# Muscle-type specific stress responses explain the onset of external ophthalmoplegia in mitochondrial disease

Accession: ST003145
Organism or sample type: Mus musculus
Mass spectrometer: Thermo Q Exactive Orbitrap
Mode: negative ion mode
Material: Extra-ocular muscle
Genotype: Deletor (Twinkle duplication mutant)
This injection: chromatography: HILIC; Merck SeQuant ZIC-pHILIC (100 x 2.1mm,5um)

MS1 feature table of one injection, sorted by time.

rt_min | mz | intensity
4.16 | 131.071 | 7.7e5
4.16 | 131.035 | 7.6e5
4.16 | 134.047 | 7.4e5
4.16 | 171.103 | 7.2e5
4.16 | 135.074 | 6.9e5
4.16 | 215.093 | 6.9e5
4.16 | 285.171 | 6.2e5
4.16 | 201.077 | 6.1e5
4.16 | 301.202 | 6.1e5
4.16 | 147.066 | 6.0e5
4.16 | 169.087 | 5.9e5
4.16 | 157.087 | 5.9e5
4.16 | 333.156 | 5.9e5
4.16 | 227.140 | 5.4e5
4.16 | 133.051 | 5.4e5
4.16 | 173.082 | 5.2e5
4.16 | 259.155 | 4.3e5
4.16 | 187.061 | 4.2e5
4.16 | 189.077 | 4.2e5
4.16 | 187.109 | 3.4e5
4.16 | 93.035 | 3.4e5
4.16 | 175.098 | 3.2e5
4.16 | 231.088 | 3.2e5
4.16 | 86.025 | 2.9e5
4.16 | 241.145 | 2.6e5
4.16 | 141.056 | 2.3e5
4.16 | 111.045 | 2.2e5
4.16 | 91.649 | 1.9e5
4.16 | 101.025 | 1.7e5
4.17 | 133.087 | 2.7e6
4.17 | 114.069 | 2.4e6
4.17 | 125.036 | 1.8e6
4.17 | 212.990 | 1.7e6
4.17 | 85.030 | 9.8e5
4.17 | 241.083 | 7.1e5
4.17 | 122.038 | 6.7e5
4.17 | 271.155 | 6.2e5
4.17 | 173.046 | 5.7e5
4.17 | 114.571 | 4.7e5
4.17 | 263.106 | 4.2e5
